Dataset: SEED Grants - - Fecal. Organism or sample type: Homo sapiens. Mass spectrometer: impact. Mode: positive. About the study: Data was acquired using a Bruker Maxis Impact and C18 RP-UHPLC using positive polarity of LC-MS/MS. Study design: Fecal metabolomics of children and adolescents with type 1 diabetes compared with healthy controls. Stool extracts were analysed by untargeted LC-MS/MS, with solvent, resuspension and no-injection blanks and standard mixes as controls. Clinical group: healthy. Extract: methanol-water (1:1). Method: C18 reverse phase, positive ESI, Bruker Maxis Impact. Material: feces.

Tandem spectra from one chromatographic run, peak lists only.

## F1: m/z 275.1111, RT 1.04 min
peaks = {159.031: 6, 176.940: 4, 198.931: 10, 205.038: 4, 216.942: 17, 230.931: 4, 233.970: 4, 234.954: 100, 235.955: 9, 252.963: 24, 259.122: 8, 275.114: 22}

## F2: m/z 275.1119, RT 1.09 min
peaks = {139.037: 5, 147.000: 4, 158.930: 8, 191.025: 5, 194.948: 7, 198.934: 11, 205.034: 4, 210.988: 5, 216.942: 23, 217.104: 9, 217.947: 5, 231.084: 5, 233.974: 4, 234.954: 100, 235.952: 7, 236.955: 6, 252.964: 35, 258.964: 5, 259.113: 8, 275.112: 29}

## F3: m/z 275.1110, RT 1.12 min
peaks = {139.044: 4, 158.929: 6, 198.931: 11, 216.942: 18, 234.953: 100, 235.951: 4, 236.951: 4, 252.965: 31, 253.968: 5, 259.117: 8, 275.111: 22}

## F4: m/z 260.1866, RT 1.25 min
peaks = {105.071: 11, 123.042: 6, 138.092: 8, 139.030: 5, 173.048: 6, 174.992: 6, 181.051: 8, 198.933: 8, 198.998: 21, 200.992: 8, 212.925: 9, 215.050: 5, 216.942: 14, 217.004: 10, 217.075: 9, 224.167: 9, 230.928: 7, 233.070: 7, 234.953: 100, 235.954: 11, 236.952: 14, 248.942: 11, 252.965: 25, 253.961: 11}

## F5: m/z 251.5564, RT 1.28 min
peaks = {134.084: 6, 136.075: 4, 139.040: 23, 163.032: 6, 163.121: 5, 169.015: 5, 175.125: 10, 177.046: 7, 179.005: 6, 185.049: 6, 187.030: 4, 193.134: 20, 197.012: 5, 198.934: 7, 203.059: 8, 209.014: 4, 216.941: 18, 221.072: 4, 227.021: 8, 229.039: 8, 234.953: 100, 235.958: 5}

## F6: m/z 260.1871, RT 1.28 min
peaks = {86.061: 7, 96.079: 6, 109.067: 6, 119.086: 8, 138.092: 5, 139.031: 7, 143.108: 13, 149.097: 6, 163.002: 7, 163.038: 7, 171.034: 7, 174.004: 8, 187.068: 6, 194.913: 6, 198.930: 8, 198.997: 30, 200.993: 14, 209.014: 6, 212.922: 10, 216.942: 18, 230.930: 15, 234.954: 100, 235.950: 9, 236.948: 11, 248.939: 12, 252.961: 32}

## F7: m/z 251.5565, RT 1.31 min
peaks = {110.976: 6, 123.045: 10, 139.039: 25, 141.023: 4, 162.058: 5, 163.029: 6, 164.075: 5, 167.039: 5, 174.987: 7, 177.043: 13, 181.019: 5, 183.033: 10, 184.005: 4, 185.048: 7, 189.011: 4, 192.066: 9, 193.134: 9, 197.016: 8, 198.925: 4, 203.057: 6, 204.068: 5, 215.027: 6, 216.943: 8, 227.024: 8, 229.040: 6, 230.934: 5, 234.952: 100, 235.953: 8, 236.954: 6, 239.026: 4, 245.036: 10, 247.054: 7}

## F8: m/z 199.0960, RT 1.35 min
peaks = {84.959: 7, 96.995: 5, 97.009: 5, 105.038: 6, 106.992: 8, 116.975: 5, 122.950: 5, 125.003: 8, 127.011: 5, 130.029: 5, 132.971: 6, 138.963: 16, 140.960: 6, 150.957: 6, 155.989: 5, 156.973: 27, 158.971: 18, 170.963: 6, 174.001: 7, 174.984: 100, 175.976: 15, 176.982: 53, 177.982: 7, 192.982: 6, 194.993: 34}

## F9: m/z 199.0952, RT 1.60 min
peaks = {106.992: 11, 120.956: 6, 125.003: 11, 138.966: 17, 140.958: 10, 156.974: 22, 158.972: 20, 174.001: 7, 174.985: 100, 175.972: 6, 176.981: 54, 177.980: 5, 194.992: 12}

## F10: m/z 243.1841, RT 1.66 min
peaks = {81.069: 5, 84.082: 9, 84.960: 5, 98.974: 5, 102.093: 40, 123.082: 5, 123.117: 20, 132.082: 5, 139.042: 6, 144.102: 6, 160.115: 7, 173.014: 5, 173.048: 5, 177.140: 100, 178.144: 11, 181.050: 5, 181.088: 5, 183.100: 5, 191.061: 4, 199.062: 5, 205.136: 11, 215.061: 6, 217.076: 8, 223.145: 8, 234.954: 6}

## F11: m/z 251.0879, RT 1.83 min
peaks = {98.974: 7, 105.038: 6, 174.987: 7, 183.000: 4, 183.033: 5, 190.125: 5, 192.104: 6, 194.951: 4, 198.932: 12, 201.046: 4, 216.942: 24, 234.953: 100, 235.952: 5, 243.025: 4, 249.124: 6}

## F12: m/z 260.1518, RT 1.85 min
peaks = {84.961: 6, 98.975: 5, 100.040: 26, 105.037: 4, 118.052: 7, 138.091: 4, 143.107: 6, 146.043: 14, 159.037: 4, 171.030: 7, 177.006: 5, 181.021: 6, 181.055: 5, 191.061: 4, 198.934: 15, 199.000: 17, 199.031: 29, 199.064: 5, 199.933: 5, 200.030: 5, 200.996: 4, 212.925: 4, 216.942: 18, 217.009: 8, 217.039: 40, 234.953: 100, 235.051: 20, 235.954: 6, 236.951: 12, 244.938: 5, 248.944: 16, 252.962: 20, 253.964: 7, 254.963: 6}

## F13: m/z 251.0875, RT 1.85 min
peaks = {84.961: 8, 122.063: 5, 147.016: 7, 147.026: 9, 163.028: 5, 165.019: 4, 183.034: 7, 198.931: 16, 200.948: 5, 215.026: 7, 216.944: 21, 219.056: 5, 234.953: 100, 235.953: 6}

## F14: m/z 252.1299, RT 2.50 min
peaks = {84.081: 11, 98.977: 8, 107.059: 16, 108.069: 16, 121.076: 9, 135.084: 7, 146.061: 12, 150.093: 7, 156.974: 7, 177.141: 10, 191.156: 34, 198.932: 8, 205.040: 7, 210.051: 10, 212.019: 7, 216.944: 18, 219.150: 55, 230.933: 8, 234.150: 13, 234.953: 100, 235.954: 11, 237.162: 41, 252.128: 80}

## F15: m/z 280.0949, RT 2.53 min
peaks = {92.050: 35, 108.045: 56, 109.049: 5, 110.062: 6, 122.072: 7, 124.088: 100, 125.090: 8, 156.012: 51, 157.016: 4, 186.035: 15, 204.045: 62, 205.047: 6, 213.115: 18, 265.157: 6}

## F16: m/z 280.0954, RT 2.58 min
peaks = {92.050: 35, 95.061: 5, 108.045: 57, 109.049: 5, 110.061: 5, 122.072: 7, 124.088: 100, 125.073: 4, 125.091: 8, 156.013: 43, 186.034: 15, 204.045: 57, 205.047: 6, 213.115: 18}

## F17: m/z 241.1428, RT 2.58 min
peaks = {98.976: 7, 107.059: 7, 111.056: 10, 119.062: 20, 123.081: 9, 126.056: 13, 129.022: 6, 133.077: 24, 137.097: 6, 148.114: 9, 153.023: 14, 161.072: 6, 161.096: 9, 169.079: 6, 171.036: 7, 175.124: 25, 176.129: 10, 177.049: 6, 179.075: 7, 181.053: 14, 183.033: 6, 189.044: 11, 197.049: 11, 197.097: 6, 199.064: 23, 205.128: 9, 207.057: 19, 217.076: 20, 218.087: 7, 221.130: 15, 225.046: 10, 225.088: 8, 235.057: 8, 238.040: 11, 239.123: 8, 241.143: 100}

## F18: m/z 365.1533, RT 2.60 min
peaks = {305.159: 31, 306.164: 5, 335.047: 4, 347.170: 6, 353.059: 4, 363.165: 100, 365.155: 18}

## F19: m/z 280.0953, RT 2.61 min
peaks = {92.050: 39, 93.055: 5, 95.061: 6, 108.045: 63, 109.048: 5, 110.061: 6, 122.072: 7, 123.080: 4, 124.088: 100, 125.073: 5, 125.090: 8, 156.013: 45, 157.015: 5, 186.035: 13, 204.045: 58, 205.048: 5, 213.115: 19}

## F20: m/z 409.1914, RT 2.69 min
peaks = {391.195: 64, 392.199: 14, 393.204: 3, 407.190: 29, 409.193: 100}

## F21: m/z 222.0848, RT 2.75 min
peaks = {95.060: 12, 96.068: 32, 106.064: 6, 109.076: 17, 110.087: 4, 122.082: 4, 123.092: 5, 134.099: 4, 150.057: 5, 159.038: 4, 174.989: 8, 176.982: 6, 177.026: 4, 179.156: 40, 204.141: 14, 206.117: 4, 207.152: 100}

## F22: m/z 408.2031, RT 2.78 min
peaks = {106.030: 23, 107.048: 11, 119.048: 7, 123.045: 27, 124.041: 43, 135.046: 8, 135.081: 13, 137.061: 21, 147.045: 25, 148.051: 8, 149.062: 12, 161.061: 10, 161.097: 8, 163.077: 100, 164.080: 10, 181.050: 20, 181.087: 22, 189.092: 32, 191.156: 15, 207.054: 6, 207.105: 17, 219.151: 8, 237.161: 22, 239.084: 7, 250.075: 9, 268.083: 7, 271.099: 19, 273.110: 11, 283.098: 12, 299.128: 20, 305.156: 9, 311.132: 8, 317.140: 6, 361.224: 6, 363.165: 11, 391.194: 37}

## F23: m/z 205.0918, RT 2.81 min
peaks = {84.961: 59, 98.987: 31, 100.991: 35, 102.973: 11, 104.036: 8, 105.035: 6, 113.038: 21, 116.995: 15, 117.038: 6, 119.004: 37, 126.045: 27, 133.017: 8, 135.010: 9, 137.013: 26, 138.965: 10, 139.053: 31, 143.002: 14, 144.994: 16, 145.018: 43, 148.059: 12, 153.022: 8, 156.976: 8, 159.035: 6, 161.012: 14, 161.066: 60, 163.004: 16, 163.029: 100, 174.987: 19, 179.025: 8, 181.015: 10, 181.041: 59, 183.079: 26, 184.968: 9, 187.031: 7, 189.042: 15, 205.092: 24}

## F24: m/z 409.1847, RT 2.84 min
peaks = {349.185: 28, 350.191: 4, 407.191: 100, 409.188: 12}

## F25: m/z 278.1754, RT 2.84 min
peaks = {86.099: 5, 92.052: 6, 97.063: 4, 98.976: 7, 105.071: 4, 107.050: 13, 108.045: 11, 114.101: 6, 124.089: 14, 131.050: 4, 131.131: 9, 147.046: 13, 156.013: 13, 158.996: 5, 160.066: 4, 193.045: 4, 198.933: 13, 204.049: 9, 207.082: 5, 215.059: 5, 216.942: 11, 225.092: 9, 234.954: 100, 235.953: 19, 236.955: 7, 245.129: 5, 252.964: 30, 253.964: 4, 255.048: 4, 260.131: 6, 263.139: 7, 263.178: 8, 278.177: 5}

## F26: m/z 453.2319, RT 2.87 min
peaks = {435.221: 66, 436.226: 17, 451.217: 40, 453.233: 100}

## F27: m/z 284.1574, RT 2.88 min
peaks = {95.086: 5, 128.073: 13, 172.061: 6, 177.140: 9, 233.072: 4, 247.137: 4, 247.184: 9, 259.087: 4, 264.171: 4, 265.142: 100, 265.193: 12, 266.144: 13, 282.143: 9, 282.171: 7, 284.157: 29}

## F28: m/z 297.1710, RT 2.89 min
peaks = {91.057: 4, 98.977: 5, 126.094: 12, 137.109: 3, 139.050: 3, 141.067: 4, 151.124: 4, 153.054: 5, 154.049: 6, 154.088: 4, 170.121: 9, 175.125: 3, 179.117: 6, 181.050: 19, 197.133: 3, 207.148: 6, 219.019: 3, 231.052: 4, 231.185: 5, 233.165: 9, 233.970: 4, 237.030: 6, 251.173: 4, 253.099: 4, 258.965: 12, 259.049: 3, 259.188: 4, 261.160: 11, 262.170: 3, 276.974: 3, 277.193: 16, 279.170: 20, 280.172: 5, 295.152: 11, 295.204: 15, 297.171: 100}

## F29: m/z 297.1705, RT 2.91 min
peaks = {123.043: 4, 126.093: 6, 139.050: 2, 149.070: 4, 150.081: 2, 173.095: 3, 179.119: 5, 181.051: 12, 189.053: 3, 193.039: 3, 205.171: 3, 215.023: 3, 231.056: 5, 231.186: 3, 233.167: 16, 233.968: 2, 234.161: 3, 239.122: 2, 249.066: 3, 251.144: 4, 251.177: 3, 252.102: 3, 258.965: 11, 260.966: 3, 261.162: 39, 262.156: 2, 276.976: 4, 277.158: 3, 277.192: 6, 279.169: 23, 280.167: 5, 295.073: 3, 295.121: 3, 295.151: 6, 295.204: 5, 297.171: 100}

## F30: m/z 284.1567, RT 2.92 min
peaks = {82.064: 8, 128.072: 8, 172.063: 4, 177.140: 11, 217.077: 5, 219.185: 5, 223.145: 5, 225.116: 4, 247.181: 15, 264.179: 8, 265.144: 100, 265.190: 15, 266.144: 22, 282.139: 6, 282.189: 8, 284.156: 27}
